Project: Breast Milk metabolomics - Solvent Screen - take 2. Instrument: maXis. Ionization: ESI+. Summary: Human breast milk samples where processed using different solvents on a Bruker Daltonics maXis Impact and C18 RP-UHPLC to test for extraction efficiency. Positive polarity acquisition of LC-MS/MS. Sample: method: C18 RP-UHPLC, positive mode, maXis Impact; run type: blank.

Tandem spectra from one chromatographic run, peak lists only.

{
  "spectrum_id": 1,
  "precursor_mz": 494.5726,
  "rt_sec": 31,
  "mz_array": [83.0925,95.0882,108.0453,108.9415,111.0501,111.0829,123.1214,135.1201,155.1075,157.0114,160.0094,163.1553,177.0302,242.2885,268.3062,270.3213,271.3242,283.2681,298.3497,299.3499,309.1096,309.1548,315.1580,327.1696,329.1870,347.2005,357.2103,409.3034,428.2886,446.3000,449.2813,453.2732,473.1174,475.1222,487.3488,494.5734],
  "intensity_array": [2,6,6,2,2,3,3,2,2,3,2,3,2,7,2,10,2,5,4,3,3,4,2,3,3,2,2,2,2,2,3,2,3,2,2,100]
}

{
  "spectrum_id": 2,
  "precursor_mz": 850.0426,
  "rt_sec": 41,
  "mz_array": [161.0334,209.0851,306.8505,396.2080,453.0346,486.8194,529.8009,558.9308,573.7096,577.7689,582.7635,607.8776,644.0071,650.3387,656.9766,665.3237,666.9758,675.9648,689.0627,689.7569,690.0545,701.1909,714.7316,728.9010,772.8292,773.9459,803.9236,807.6198,807.7498,807.9963,809.0040,810.0207,810.9927,812.4404,812.5537,834.5284],
  "intensity_array": [11,7,8,8,10,7,7,10,8,10,8,7,9,15,11,8,8,7,7,8,9,7,9,7,7,9,7,7,7,100,28,8,7,7,7,8]
}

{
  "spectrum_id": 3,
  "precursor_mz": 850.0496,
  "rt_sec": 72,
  "mz_array": [179.0807,210.9808,212.9402,227.1432,237.0981,298.0211,339.4200,343.1844,365.0171,458.8159,463.4305,505.9343,508.0560,532.8893,545.8719,588.8837,593.8340,594.7305,602.6688,622.7845,624.3780,638.3943,651.2109,653.7906,675.9897,682.3422,711.9069,730.8451,740.3452,760.8448,772.0666,792.1640,807.2356,808.0007,809.0068,809.2250],
  "intensity_array": [9,11,8,8,10,8,9,11,9,8,11,14,11,13,13,11,11,8,10,8,11,8,9,11,11,8,9,15,9,8,8,9,11,100,11,10]
}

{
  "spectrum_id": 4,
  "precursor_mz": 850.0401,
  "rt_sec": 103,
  "mz_array": [149.0477,165.9493,355.9399,376.8552,401.2374,427.8875,501.0099,522.9050,527.8945,539.9754,550.4099,554.4515,563.9663,571.8209,579.8206,583.9687,586.8787,636.1963,641.0291,647.2551,654.2940,678.7794,683.1733,685.9144,691.6586,693.9924,695.9891,712.0715,731.9850,789.0563,808.0023,808.1106,808.9972,809.0720,810.0034,850.0347],
  "intensity_array": [11,10,9,8,8,8,8,12,8,9,8,9,10,11,10,9,9,9,9,8,8,8,13,8,8,8,8,10,9,9,100,17,21,9,16,10]
}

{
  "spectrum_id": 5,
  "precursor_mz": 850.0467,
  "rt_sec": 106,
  "mz_array": [165.0899,208.0085,220.1304,299.9426,397.7884,408.9756,432.0674,477.8735,488.9930,491.7972,492.8470,506.7798,511.3907,529.5218,543.9600,550.3912,583.9638,592.9091,603.9091,610.8464,632.7711,664.8007,668.7225,676.2387,693.7043,693.9871,697.6578,707.8710,764.8695,765.4414,807.9974,808.1064,808.5961,809.0002,809.9830,812.9617],
  "intensity_array": [10,9,7,14,8,6,7,9,7,8,6,7,7,8,6,9,6,9,8,9,7,7,9,9,7,7,8,8,10,7,100,15,6,25,8,9]
}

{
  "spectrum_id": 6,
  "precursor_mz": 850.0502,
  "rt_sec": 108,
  "mz_array": [175.9923,221.9482,266.0184,319.9488,353.8954,388.9452,405.8862,445.1948,461.9642,498.4904,504.8979,508.9261,522.8554,539.2508,549.5106,564.2359,568.2947,573.1483,605.8115,615.2917,671.9393,675.9705,676.7770,687.5247,707.7288,764.8702,773.9631,778.9597,794.8975,807.1909,807.6262,808.0004,809.0029,810.0040,812.6847,832.6637],
  "intensity_array": [9,7,12,12,10,12,8,8,11,9,9,8,7,7,11,9,8,9,7,7,7,8,8,9,8,7,7,8,7,8,9,100,23,7,8,7]
}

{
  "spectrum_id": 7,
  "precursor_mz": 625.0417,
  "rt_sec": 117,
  "mz_array": [393.9701,455.9822,475.9905,477.9864,540.0038,558.0170,622.0281,623.0308],
  "intensity_array": [7,4,5,8,15,6,100,36]
}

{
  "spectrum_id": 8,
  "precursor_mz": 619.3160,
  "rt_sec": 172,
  "mz_array": [125.9898,162.9666,188.0063,212.9123,221.1245,226.1210,231.1154,247.9367,248.9818,249.1231,267.9454,269.9363,287.9477,289.9424,292.9239,329.9618,331.9522,336.9478,351.9595,353.9531,373.9683,391.9755,393.9707,395.9655,411.9752,413.9781,415.9752,416.9613,455.9882,457.9804,475.9893,477.9881,540.0059,541.0080,541.0215,558.0166],
  "intensity_array": [9,7,8,7,7,8,8,7,7,8,10,12,13,7,8,10,13,9,11,10,13,8,37,11,7,24,21,7,39,8,37,56,100,8,8,36]
}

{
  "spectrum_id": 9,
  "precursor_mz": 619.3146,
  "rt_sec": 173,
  "mz_array": [125.9919,168.0007,201.1223,204.9721,206.9688,240.0977,246.9188,254.9415,269.9404,285.9553,288.9681,289.9420,291.9375,312.9293,329.9593,331.9551,333.9515,351.9626,353.9536,373.9638,393.9713,395.9622,413.9779,414.9678,415.9732,455.9897,456.0441,457.9832,475.9928,477.9892,478.9888,540.0077,540.0982,541.0028,558.0172,559.0230],
  "intensity_array": [6,5,5,5,5,5,5,5,7,6,5,20,7,5,5,9,5,11,6,9,23,8,11,5,13,18,6,8,17,38,5,100,5,10,30,5]
}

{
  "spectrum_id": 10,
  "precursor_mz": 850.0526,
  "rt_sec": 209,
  "mz_array": [88.0258,95.9208,112.0493,133.1018,136.0621,152.0601,156.0747,201.0969,213.1085,232.0834,240.0581,243.0489,274.9171,275.9366,294.0057,368.9281,406.2504,421.1620,472.8199,515.7245,522.1188,530.0205,550.1114,581.3054,596.3169,602.8592,612.9167,630.6976,632.9662,653.1198,688.5878,754.2790,786.9244,807.9969,809.0181,841.4628],
  "intensity_array": [11,8,8,9,10,11,8,10,8,8,9,12,12,9,11,9,10,9,9,9,8,9,10,9,9,8,8,8,9,9,8,8,8,100,11,11]
}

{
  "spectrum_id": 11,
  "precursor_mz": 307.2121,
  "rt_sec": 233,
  "mz_array": [66.0448,72.9078,104.9787,117.0405,118.9989,121.0136,122.0178,122.9899,123.0076,123.9978,130.1256,134.0277,137.0089,138.0111,139.0127,153.0036,154.0075,155.0188,156.0177,158.0155,168.9514,171.0141,173.0116,176.9721,191.0901,197.0692,197.1446,200.1031,206.1035,221.0724,223.1150,237.8734,239.1126,254.9530,263.0824,285.1967],
  "intensity_array": [9,11,9,11,25,100,25,14,9,9,13,11,90,11,10,55,13,16,9,9,9,61,11,14,9,11,10,9,10,9,23,9,10,9,12,9]
}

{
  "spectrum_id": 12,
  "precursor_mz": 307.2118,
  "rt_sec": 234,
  "mz_array": [95.0486,107.0496,112.9919,118.9963,121.0148,121.1121,122.0144,123.0118,127.0799,134.0231,137.0096,139.0047,140.9597,153.0035,155.0186,157.0028,157.0240,171.0149,172.0147,174.1011,178.0442,183.9417,204.0338,205.1061,211.9464,219.0911,223.1210,231.1758,237.0829,239.1129,243.0552,249.0987,251.9147,253.1025,261.2122,282.9383],
  "intensity_array": [12,11,13,27,100,14,21,24,10,11,85,21,13,72,34,13,10,79,10,11,13,13,13,12,12,11,15,10,16,13,11,11,11,10,11,11]
}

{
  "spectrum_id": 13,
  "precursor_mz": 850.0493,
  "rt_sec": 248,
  "mz_array": [101.0738,112.0494,129.1012,167.0882,187.0579,213.0802,227.1281,229.1187,239.1072,239.1410,242.1447,247.1382,321.1514,339.0353,345.1241,395.2180,412.7065,423.2613,426.2029,442.0998,466.4737,495.0381,497.2566,510.7792,542.9818,550.3022,551.1933,570.3335,605.9378,629.3399,631.9958,638.3788,668.9483,807.9992,808.1247,809.0090],
  "intensity_array": [13,13,10,10,10,9,10,10,9,10,8,11,9,9,9,8,10,9,9,9,11,8,9,9,9,10,9,12,9,9,13,11,9,100,11,12]
}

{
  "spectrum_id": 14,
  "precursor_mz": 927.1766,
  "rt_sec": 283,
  "mz_array": [102.0575,110.0718,120.0802,121.0946,129.1019,160.0963,173.1319,183.0815,186.0859,201.1282,202.0820,226.1247,240.0958,243.1337,260.2086,414.1660,431.2248,486.3151,501.2679,537.9354,593.8146,612.9315,619.2770,627.2853,660.6349,756.8782,776.9185,779.4584,779.7637,837.1606,863.4866,871.3818,923.0020,923.8600,924.0084,925.0167],
  "intensity_array": [15,16,37,15,20,12,19,12,17,17,12,19,17,19,12,13,14,12,12,13,13,15,13,13,13,12,15,13,14,12,16,14,100,12,53,20]
}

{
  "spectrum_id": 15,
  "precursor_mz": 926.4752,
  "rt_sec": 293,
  "mz_array": [84.0419,84.0802,94.9400,120.0828,129.1020,136.0807,183.1146,197.1107,221.1301,229.1216,240.1287,249.1275,259.0924,275.2135,321.9282,356.1870,458.1811,488.1813,535.3696,621.3235,650.7536,651.3167,652.2962,673.3529,677.9639,683.8740,690.3513,789.9578,789.9940,791.9896,821.9409,870.4564,905.4599,922.0068,923.0097,924.0137],
  "intensity_array": [5,5,6,7,16,7,5,6,7,5,5,9,8,5,6,5,5,5,5,6,6,5,7,6,5,8,6,6,11,5,6,7,6,43,100,20]
}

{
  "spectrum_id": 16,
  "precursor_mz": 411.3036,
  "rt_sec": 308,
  "mz_array": [76.0905,95.0467,129.1016,138.1345,138.9558,143.1013,153.0766,163.1075,167.0368,167.0882,172.9645,175.1492,187.0009,189.0098,191.0899,194.0859,210.0433,220.0625,225.0745,249.2084,267.1216,283.1187,284.2639,310.2340,313.2068,331.2099,332.8558,341.2263,345.0355,350.8685,359.2441,365.2943,391.2770,393.2845,394.2831,411.3027],
  "intensity_array": [13,13,20,19,16,12,12,14,12,13,11,12,13,14,12,12,13,13,13,11,13,13,12,12,12,12,23,14,13,11,14,12,21,28,18,100]
}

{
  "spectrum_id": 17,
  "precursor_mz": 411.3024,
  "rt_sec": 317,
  "mz_array": [135.0793,136.0631,146.0151,147.0523,150.0592,157.0300,157.0799,169.1014,171.0770,172.1761,175.0258,175.1126,176.0267,192.9800,199.8390,223.0069,224.0412,245.1301,276.1747,276.9284,277.0310,291.1124,294.1390,303.9777,336.3145,345.0545,355.2356,359.2527,372.0739,377.2957,393.1201,393.1989,393.2883,395.3164,409.2817,411.3016],
  "intensity_array": [11,12,10,12,11,11,10,10,11,12,12,13,12,12,12,10,13,10,10,12,10,12,10,12,12,13,10,10,12,15,12,12,28,10,11,100]
}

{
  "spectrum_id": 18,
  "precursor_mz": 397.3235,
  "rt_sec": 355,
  "mz_array": [95.0854,97.0985,109.0997,126.9634,135.0768,144.1090,149.0112,167.0677,172.9724,180.0370,193.0874,204.0281,207.0891,212.1721,213.0069,214.2447,233.0443,236.9848,237.1409,242.0489,286.1507,299.1133,311.1626,315.1343,318.2120,349.0983,355.1152,377.1796,377.2867,378.8684,379.2477,379.3119,380.3107,380.3867,381.3236,397.3278],
  "intensity_array": [15,9,9,10,13,10,12,13,10,11,11,9,9,10,12,10,14,10,9,12,10,15,9,11,9,10,9,10,11,13,12,100,19,10,23,23]
}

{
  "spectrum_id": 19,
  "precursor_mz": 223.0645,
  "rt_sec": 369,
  "mz_array": [69.8777,91.0543,94.0762,97.0612,100.0849,114.9550,119.0209,122.0590,124.0835,133.0605,134.9406,136.0467,137.0131,146.0678,151.0029,152.9463,153.0250,164.9842,165.1154,169.0340,177.0539,178.9620,191.0037,192.0063,192.9965,194.0029,194.0943,194.9927,206.0919,207.0328,208.0325,209.0114,209.1368,210.0137,211.0102,218.8786],
  "intensity_array": [20,23,22,15,16,27,19,17,24,17,18,20,18,24,21,17,19,33,18,18,16,31,60,35,21,16,16,16,19,48,43,100,19,31,53,16]
}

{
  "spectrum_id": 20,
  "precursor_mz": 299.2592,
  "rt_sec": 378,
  "mz_array": [81.0700,95.0853,104.0513,107.0824,109.1039,119.0856,121.0993,125.0997,129.0731,135.1206,147.1171,151.0126,155.1124,165.1346,173.0402,195.1146,198.0720,199.1198,202.9021,212.2414,219.1764,225.2205,227.1160,230.9911,231.1361,239.1870,241.1217,241.9126,255.1557,269.1201,280.0462,281.0565,282.2786,283.1587,283.2849,284.2834],
  "intensity_array": [9,9,8,7,10,7,8,9,6,6,7,8,7,8,7,6,7,6,9,7,10,7,7,6,9,6,7,6,6,6,6,7,100,7,16,12]
}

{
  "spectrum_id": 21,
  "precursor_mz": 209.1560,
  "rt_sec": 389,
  "mz_array": [77.0421,84.9605,91.0543,95.0622,95.0854,97.0279,98.9861,100.0412,105.0678,109.0083,109.0676,117.9713,124.0858,129.0709,135.0815,137.0595,140.0500,141.0635,147.1148,149.0938,153.0889,167.0779,168.0790,170.8428,179.0763,180.0823,182.0940,192.0970,193.0861,194.0969,194.1367,195.1018,196.1102,198.9152,203.1062,209.1522],
  "intensity_array": [7,7,6,7,4,8,4,7,6,4,8,5,6,8,7,6,9,6,6,4,10,8,4,5,5,19,6,6,7,100,8,15,7,6,6,5]
}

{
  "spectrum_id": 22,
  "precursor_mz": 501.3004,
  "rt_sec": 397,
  "mz_array": [86.0948,112.0491,131.1046,136.9221,137.0966,151.1078,158.8059,175.0807,177.1120,210.8911,210.9633,226.2271,228.1447,237.2418,237.9343,243.0735,243.2843,250.1663,253.0610,271.1197,278.9960,291.2373,299.2713,300.9864,310.1813,338.1207,363.2679,365.1231,409.1060,409.2486,435.1468,444.8207,454.8172,457.3050,477.1997,501.3048],
  "intensity_array": [13,8,9,10,11,10,9,13,11,8,9,11,10,9,9,10,12,8,10,9,9,12,12,10,8,10,9,10,10,9,11,9,9,10,10,100]
}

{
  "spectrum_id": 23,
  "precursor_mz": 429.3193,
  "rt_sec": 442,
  "mz_array": [89.0659,95.0893,97.0652,119.1424,135.1162,138.9887,145.0605,152.0552,154.9828,163.1468,172.9881,191.8437,201.0223,229.2092,259.1056,275.2468,280.0632,303.1807,311.2954,311.3416,317.2093,324.3270,325.3259,326.3295,327.1322,327.3120,369.4438,371.1921,371.2725,383.2186,404.9612,413.2737,414.2834,422.4808,424.9524,429.3195],
  "intensity_array": [2,2,1,2,2,3,2,2,2,2,2,2,1,1,1,2,2,2,7,1,2,11,4,2,1,1,2,2,1,2,1,3,2,2,1,100]
}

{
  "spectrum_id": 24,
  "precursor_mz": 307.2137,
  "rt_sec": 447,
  "mz_array": [81.0683,91.0392,104.9795,107.0866,117.0705,118.9943,119.9662,120.9918,121.0132,122.0122,123.1199,126.1382,134.0622,134.1013,137.0079,139.0027,140.9832,143.0895,144.0637,153.0052,153.0767,154.9962,155.0201,156.9975,161.0965,170.9832,171.0166,172.0185,172.9907,173.0147,178.0473,222.1080,231.1455,239.1215,265.9079,292.1135],
  "intensity_array": [16,13,16,14,18,28,13,15,45,22,14,17,14,16,64,21,15,16,13,55,14,15,42,16,14,18,100,19,16,16,13,18,15,18,14,19]
}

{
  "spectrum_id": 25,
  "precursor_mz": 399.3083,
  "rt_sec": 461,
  "mz_array": [103.9989,109.1021,121.0992,122.1010,147.0862,149.1402,153.1114,155.0805,172.0171,185.1275,191.0766,192.9856,193.0934,211.1140,215.0198,219.9803,220.9160,227.1975,228.9719,231.1973,234.9942,244.1291,246.3051,263.9120,268.2866,269.1698,293.1989,295.1663,296.3081,333.2193,353.2191,379.3142,381.2138,381.3186,397.2540,399.3094],
  "intensity_array": [8,10,10,8,8,14,9,14,10,8,9,11,8,10,10,7,8,7,10,11,7,8,12,9,7,8,11,7,10,7,9,16,7,8,7,100]
}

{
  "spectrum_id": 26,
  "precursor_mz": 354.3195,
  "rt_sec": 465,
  "mz_array": [75.0299,83.0321,88.0315,95.0836,97.0467,98.0549,99.0620,101.0427,111.0628,112.0683,113.0788,115.0564,117.0715,119.0514,127.0911,131.0900,132.0895,146.0751,147.0884,150.0543,163.1151,164.9879,169.1324,179.0340,189.0865,196.1633,207.0808,211.1860,230.1396,231.2504,240.2863,289.2903,295.2804,313.2926,314.8806,321.2088],
  "intensity_array": [40,34,29,31,100,40,91,71,58,29,61,29,63,34,28,73,45,29,29,28,26,28,30,29,27,26,31,26,43,34,29,26,37,57,26,34]
}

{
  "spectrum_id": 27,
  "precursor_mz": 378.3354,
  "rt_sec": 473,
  "mz_array": [111.0395,118.1271,123.1157,124.0351,124.0816,127.0756,127.9938,129.0441,132.9369,145.0430,149.1305,161.1371,163.1445,168.0665,173.1348,174.9917,175.1127,176.9352,181.1593,203.0500,208.0920,221.1229,227.0117,232.0716,233.0751,251.0466,266.1191,273.0354,277.1502,279.2292,329.1998,329.7627,351.2715,359.2373,360.1837,378.3341],
  "intensity_array": [8,12,10,11,11,10,9,9,13,13,11,14,10,11,9,10,9,9,9,12,11,10,8,9,9,13,13,12,12,12,10,11,9,9,10,100]
}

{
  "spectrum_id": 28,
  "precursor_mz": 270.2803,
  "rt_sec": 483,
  "mz_array": [81.0738,84.0889,93.0713,97.0640,101.8610,102.0932,105.0700,107.0833,111.0823,116.1063,121.0697,129.0672,130.1235,141.1795,142.1235,145.0988,147.0789,148.0981,151.1450,158.1554,159.1197,161.0954,162.1056,171.1197,173.1017,173.1270,189.1131,195.1513,198.1901,201.1662,215.1409,231.1217,239.1109,252.2717,258.1969,270.2795],
  "intensity_array": [7,6,8,12,5,17,11,13,10,6,8,8,5,6,12,9,6,8,7,6,6,6,7,7,6,8,6,6,5,12,6,5,6,10,8,100]
}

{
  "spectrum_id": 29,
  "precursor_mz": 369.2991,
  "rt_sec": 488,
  "mz_array": [100.9562,107.0807,109.0999,124.0892,141.1275,143.0874,145.1017,148.0860,157.0999,165.1311,178.0928,183.0857,196.9802,209.1516,217.9243,230.1346,242.2443,243.0649,261.0650,275.1979,291.1737,319.0751,323.2040,324.3242,325.3358,326.3387,327.1832,329.2180,331.2772,338.3156,351.2195,352.1440,352.4015,354.3260,369.2980],
  "intensity_array": [6,4,5,12,4,6,6,4,6,4,5,6,6,5,4,4,5,5,4,6,6,4,5,20,4,5,4,4,5,4,5,4,3,5,100]
}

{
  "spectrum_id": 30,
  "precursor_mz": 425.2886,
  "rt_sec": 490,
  "mz_array": [109.1000,110.0990,111.1195,121.1058,127.1071,133.0448,138.0368,141.0709,141.1276,151.1475,153.0869,163.1548,167.0476,173.1480,176.9830,179.1849,183.1422,183.9961,189.1716,191.1784,206.1068,229.0623,252.9924,264.0576,277.2630,301.1543,324.3260,327.0803,329.0270,338.3706,351.1488,364.3271,391.3922,406.1753,423.2749,425.2898],
  "intensity_array": [3,3,3,3,3,3,3,3,3,3,3,3,3,3,3,4,4,3,3,3,2,3,3,2,3,3,5,4,3,2,3,3,2,3,4,100]
}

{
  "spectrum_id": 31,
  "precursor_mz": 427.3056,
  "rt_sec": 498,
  "mz_array": [49.0110,91.0527,95.0861,101.0598,121.0270,123.1202,129.0825,138.1349,141.8985,141.9980,150.9838,155.0255,157.0003,167.0520,168.9724,189.0185,219.0792,233.1542,245.0931,271.1795,272.1330,301.1323,302.0851,303.1779,311.3002,316.0957,324.3278,335.2439,353.2380,356.1564,381.2956,385.2067,391.2742,393.2743,425.2918,427.3065],
  "intensity_array": [12,15,13,15,12,12,12,10,11,12,11,32,10,10,11,11,12,11,11,12,12,12,11,12,10,11,20,13,11,11,10,14,10,10,37,100]
}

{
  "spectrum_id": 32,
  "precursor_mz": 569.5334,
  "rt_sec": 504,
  "mz_array": [88.0727,95.0881,96.0984,99.0439,99.0645,101.0438,103.0787,107.0376,113.0780,115.0758,117.0383,121.0709,129.0766,131.0865,132.0927,133.0903,147.0864,161.0981,197.0390,225.1977,229.1907,243.2109,257.2314,283.2791,285.2713,295.2802,299.2382,313.2876,317.2511,318.2550,320.2662,331.3019,333.3396,551.5253,567.3771,569.5342],
  "intensity_array": [5,6,5,4,14,5,5,5,8,5,5,7,7,5,7,5,7,6,5,5,5,9,5,5,6,8,5,9,16,6,5,17,5,9,6,100]
}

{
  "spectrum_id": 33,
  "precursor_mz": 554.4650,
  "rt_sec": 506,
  "mz_array": [113.0452,132.9602,133.0885,135.0797,155.1058,171.0307,175.0579,179.1210,203.1836,211.1651,223.0671,224.0640,225.0491,227.0379,232.2055,255.1793,267.9935,279.1037,281.0589,283.0353,285.0123,297.0861,299.0583,299.1249,355.0702,356.0705,357.0679,371.1049,374.0812,378.3324,447.1236,463.2442,469.2236,498.2258,539.4465,551.6343],
  "intensity_array": [10,9,15,11,10,10,9,10,9,10,48,14,20,12,12,9,14,11,25,11,17,10,22,12,100,23,21,16,11,10,10,10,9,11,14,11]
}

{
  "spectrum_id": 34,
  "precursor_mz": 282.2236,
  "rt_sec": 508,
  "mz_array": [85.0305,95.0855,108.0809,109.0649,113.9792,123.1204,134.0512,134.0982,135.0988,141.0924,147.0816,147.1178,149.0240,151.1135,157.1002,160.0793,161.0917,181.0661,190.1712,195.1239,201.0819,211.1342,212.1266,213.1557,216.1820,219.2090,223.1243,224.1400,225.0905,234.2334,238.1317,241.1290,243.1226,266.1295,268.1439,282.2240],
  "intensity_array": [12,12,11,12,11,10,10,92,8,8,11,10,10,11,20,9,10,9,9,10,16,33,10,10,8,11,10,18,10,13,11,9,9,9,10,100]
}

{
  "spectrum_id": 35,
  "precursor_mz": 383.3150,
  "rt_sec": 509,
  "mz_array": [97.0597,97.1022,100.0734,109.0972,110.0616,112.0855,121.0644,123.1187,127.1095,137.0624,144.0023,148.9998,149.0337,149.1370,177.0944,177.1711,179.0666,182.0921,188.1289,205.1008,219.1767,221.1145,235.2050,238.1072,266.2592,273.1525,282.0840,282.2777,291.3134,303.2962,304.3045,324.3249,330.2258,369.2657,381.3327,383.3164],
  "intensity_array": [7,16,8,10,8,8,9,9,8,7,9,9,10,9,8,8,9,9,7,8,9,9,8,7,9,9,8,9,8,10,12,9,10,7,21,100]
}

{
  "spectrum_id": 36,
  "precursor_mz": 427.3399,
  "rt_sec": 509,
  "mz_array": [85.0635,97.1048,101.0623,101.0922,109.1002,137.0135,139.1088,147.0816,149.0507,153.0075,156.1349,161.1022,167.0555,171.0203,187.1431,189.0872,209.1147,215.1806,222.2659,225.2217,265.1639,267.1878,271.1800,324.3242,343.1637,355.1804,357.2289,371.1514,389.2641,392.3215,408.3302,411.2317,412.2482,425.2369,425.3435,427.3397],
  "intensity_array": [6,9,9,6,5,5,6,5,18,8,6,7,7,6,7,5,5,6,5,6,6,5,5,10,7,6,5,5,6,6,6,5,5,5,7,100]
}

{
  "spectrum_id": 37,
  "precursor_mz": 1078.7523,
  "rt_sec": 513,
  "mz_array": [76.9187,87.0470,88.0487,115.0772,117.0879,133.0934,145.0884,146.0879,157.1292,158.1213,159.1314,175.1378,203.1287,204.1369,221.9671,234.1852,237.1913,261.1699,262.1727,315.2950,349.2591,377.2588,395.2888,396.1944,475.2897,494.3250,542.7397,635.0721,656.9802,685.5330,731.1234,953.3297,978.0834,985.8203,1072.6523,1078.7516],
  "intensity_array": [10,62,20,11,19,11,30,8,16,10,10,24,100,17,8,11,10,19,10,10,15,12,14,9,8,11,10,11,9,8,9,15,11,9,11,49]
}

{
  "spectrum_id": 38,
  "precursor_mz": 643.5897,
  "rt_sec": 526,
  "mz_array": [89.0570,90.0560,97.8999,119.0023,120.9640,121.0147,122.0154,123.0153,135.1284,137.0092,137.0998,138.0115,139.0011,153.0042,154.0053,155.0187,171.0172,172.0162,173.0135,177.1222,205.1068,301.1159,325.0374,373.2949,373.3010,374.2874,385.1610,391.3118,392.3111,393.3159,475.0988,545.4461,640.9116,641.3275,641.4379,643.5886],
  "intensity_array": [10,10,10,12,11,53,20,28,12,71,10,14,11,37,15,17,100,14,10,14,12,12,10,11,17,11,12,42,31,15,12,13,13,13,13,58]
}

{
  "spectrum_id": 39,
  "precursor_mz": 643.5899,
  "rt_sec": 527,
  "mz_array": [58.0746,81.0760,95.0957,118.9991,121.0148,122.0159,123.0143,133.0850,136.0684,137.0087,138.8654,143.9406,144.0694,151.1456,153.0040,155.0208,155.0443,171.0171,172.0205,172.9892,193.1412,197.1848,309.2075,332.7819,368.2816,373.2961,374.3099,375.3116,389.2955,391.3129,392.3146,393.3098,547.4604,625.5757,626.5804,643.5875],
  "intensity_array": [13,12,13,14,39,12,15,18,12,45,11,12,12,12,31,11,11,36,12,12,10,12,11,11,10,16,11,10,13,100,14,11,10,26,10,54]
}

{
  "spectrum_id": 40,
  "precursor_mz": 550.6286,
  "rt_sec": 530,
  "mz_array": [80.0554,101.0666,109.1067,123.1253,127.0607,137.0512,141.1330,167.0972,172.1250,173.1332,187.1192,204.1063,257.1591,259.1747,266.0007,268.2002,269.1126,293.2073,297.2481,300.2202,304.9196,310.3695,321.1539,355.0654,363.1535,367.3212,486.4677,490.3691,513.2528,514.2531,526.3055,529.4799,531.4396,533.3339,535.3099,550.6355],
  "intensity_array": [14,9,10,9,11,12,8,10,8,10,9,9,11,11,8,11,10,10,8,9,10,11,9,9,11,9,9,9,11,10,10,9,9,9,8,100]
}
